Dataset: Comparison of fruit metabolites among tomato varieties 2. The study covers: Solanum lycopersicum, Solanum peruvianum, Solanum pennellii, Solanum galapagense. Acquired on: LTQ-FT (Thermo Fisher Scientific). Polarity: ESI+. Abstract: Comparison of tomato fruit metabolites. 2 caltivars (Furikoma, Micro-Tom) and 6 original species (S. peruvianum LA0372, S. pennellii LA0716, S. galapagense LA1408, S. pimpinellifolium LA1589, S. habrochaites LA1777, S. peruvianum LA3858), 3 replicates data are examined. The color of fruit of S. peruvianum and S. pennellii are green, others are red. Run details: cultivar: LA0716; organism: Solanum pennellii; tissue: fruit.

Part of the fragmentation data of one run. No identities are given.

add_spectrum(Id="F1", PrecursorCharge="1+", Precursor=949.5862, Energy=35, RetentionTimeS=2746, ions=[(496.552, 34), (592.395, 100), (628.327, 41), (776.954, 47), (931.642, 64)])

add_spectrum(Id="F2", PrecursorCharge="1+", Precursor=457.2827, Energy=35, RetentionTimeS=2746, ions=[(197.086, 43), (281.034, 5), (285.256, 82), (369.173, 100), (387.202, 7)])

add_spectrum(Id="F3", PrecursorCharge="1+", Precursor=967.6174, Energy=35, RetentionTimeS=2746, ions=[(517.202, 48), (684.400, 54), (687.562, 36), (747.277, 53), (813.244, 15), (863.545, 42), (923.782, 36), (950.316, 100)])

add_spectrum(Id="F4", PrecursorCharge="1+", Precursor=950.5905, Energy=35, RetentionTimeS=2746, ions=[(623.604, 21), (763.448, 38), (917.995, 100)])

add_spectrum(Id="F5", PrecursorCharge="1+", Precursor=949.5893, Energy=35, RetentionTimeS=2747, ions=[(275.212, 45), (289.045, 62), (324.794, 50), (464.418, 43), (481.250, 66), (683.767, 100), (802.637, 51), (886.193, 98)])

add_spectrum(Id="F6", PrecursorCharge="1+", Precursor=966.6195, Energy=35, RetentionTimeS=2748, ions=[(499.206, 73), (685.109, 50), (697.723, 44), (740.999, 56), (747.740, 61), (812.846, 93), (844.432, 53), (851.143, 56), (934.716, 96), (948.830, 100)])

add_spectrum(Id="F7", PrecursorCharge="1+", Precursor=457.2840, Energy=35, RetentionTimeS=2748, ions=[(155.189, 4), (197.055, 35), (214.957, 5), (281.118, 9), (285.113, 64), (369.242, 100)])

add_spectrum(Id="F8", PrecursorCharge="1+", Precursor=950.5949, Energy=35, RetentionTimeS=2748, ions=[(570.909, 15), (807.404, 50), (820.849, 41), (890.574, 82), (933.359, 58), (941.802, 100)])

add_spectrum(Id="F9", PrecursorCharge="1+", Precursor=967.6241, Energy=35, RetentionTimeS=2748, ions=[(380.814, 58), (683.206, 60), (851.974, 67), (879.530, 100), (907.996, 45), (937.289, 44), (949.590, 15)])

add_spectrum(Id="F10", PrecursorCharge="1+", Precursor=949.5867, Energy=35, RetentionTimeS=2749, ions=[(502.071, 28), (789.601, 68), (815.760, 50), (820.740, 100)])

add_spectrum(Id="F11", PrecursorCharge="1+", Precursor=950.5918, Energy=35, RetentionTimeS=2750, ions=[(291.340, 65), (311.140, 30), (644.325, 100)])

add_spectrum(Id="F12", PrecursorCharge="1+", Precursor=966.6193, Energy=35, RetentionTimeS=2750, ions=[(373.407, 100), (592.617, 43), (740.651, 52), (852.688, 88), (853.566, 30), (880.416, 77)])

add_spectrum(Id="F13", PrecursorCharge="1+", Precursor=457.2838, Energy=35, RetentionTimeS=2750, ions=[(197.079, 29), (281.110, 6), (285.124, 50), (369.167, 100)])

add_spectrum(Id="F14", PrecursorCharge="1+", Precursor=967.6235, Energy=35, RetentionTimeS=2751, ions=[(476.510, 16), (832.207, 56), (838.281, 27), (852.750, 17), (853.609, 31), (877.472, 36), (881.750, 40), (937.343, 100), (949.127, 10), (950.596, 75)])

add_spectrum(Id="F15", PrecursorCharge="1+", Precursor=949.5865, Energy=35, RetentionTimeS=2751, ions=[(740.454, 51), (769.459, 43), (903.902, 36), (906.139, 100)])

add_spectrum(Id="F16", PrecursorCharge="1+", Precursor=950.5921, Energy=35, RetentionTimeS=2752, ions=[(281.303, 37), (411.112, 65), (671.246, 19), (724.565, 100), (848.551, 77), (914.723, 52), (932.563, 30)])

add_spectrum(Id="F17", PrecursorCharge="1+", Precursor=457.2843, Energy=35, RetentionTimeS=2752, ions=[(197.005, 35), (281.173, 10), (285.179, 79), (369.172, 100)])

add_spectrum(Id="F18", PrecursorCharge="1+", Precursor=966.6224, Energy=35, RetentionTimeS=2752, ions=[(421.020, 21), (445.530, 8), (535.479, 12), (725.225, 11), (729.354, 100), (788.523, 39), (822.189, 6), (885.332, 12), (930.512, 20)])

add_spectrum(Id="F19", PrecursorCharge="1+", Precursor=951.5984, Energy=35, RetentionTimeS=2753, ions=[(458.967, 23), (559.397, 49), (569.130, 27), (633.845, 80), (644.621, 30), (656.507, 97), (673.059, 21), (781.825, 32), (786.975, 40), (859.594, 100)])

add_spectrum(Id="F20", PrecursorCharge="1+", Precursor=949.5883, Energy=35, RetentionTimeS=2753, ions=[(367.119, 100), (470.202, 41), (768.611, 14), (879.229, 57), (931.804, 64)])

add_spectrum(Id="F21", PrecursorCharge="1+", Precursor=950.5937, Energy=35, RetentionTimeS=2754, ions=[(530.209, 33), (891.345, 100)])

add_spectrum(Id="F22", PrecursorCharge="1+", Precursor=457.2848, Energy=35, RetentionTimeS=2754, ions=[(131.105, 5), (137.081, 4), (197.039, 35), (281.172, 5), (285.160, 54), (369.136, 100)])

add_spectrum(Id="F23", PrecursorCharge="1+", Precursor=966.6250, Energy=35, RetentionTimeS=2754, ions=[(583.196, 21), (642.423, 100), (719.452, 50), (740.490, 39)])

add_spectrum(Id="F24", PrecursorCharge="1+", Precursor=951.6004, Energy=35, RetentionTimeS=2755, ions=[(371.417, 26), (655.180, 44), (919.555, 100)])

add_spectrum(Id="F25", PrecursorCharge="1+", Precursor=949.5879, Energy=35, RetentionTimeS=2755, ions=[(611.287, 99), (621.707, 35), (676.658, 52), (908.435, 100)])

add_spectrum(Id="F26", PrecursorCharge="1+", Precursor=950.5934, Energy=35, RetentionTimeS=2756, ions=[(493.221, 37), (805.139, 79), (883.399, 100)])

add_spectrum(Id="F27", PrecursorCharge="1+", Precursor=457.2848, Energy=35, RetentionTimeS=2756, ions=[(137.152, 4), (197.003, 32), (281.037, 7), (285.152, 64), (369.126, 100)])

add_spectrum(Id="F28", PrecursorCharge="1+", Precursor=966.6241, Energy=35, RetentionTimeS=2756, ions=[(520.353, 49), (686.579, 84), (712.548, 24), (804.638, 53), (880.936, 100)])

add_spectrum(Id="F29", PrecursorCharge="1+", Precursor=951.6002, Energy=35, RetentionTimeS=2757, ions=[(593.445, 23), (595.201, 58), (613.359, 19), (659.287, 17), (713.267, 100), (757.352, 78), (857.811, 48), (917.988, 83), (919.385, 55), (923.657, 58)])

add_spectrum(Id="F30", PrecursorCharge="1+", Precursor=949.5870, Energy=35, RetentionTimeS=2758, ions=[(601.433, 73), (697.363, 67), (919.458, 100), (931.290, 89)])
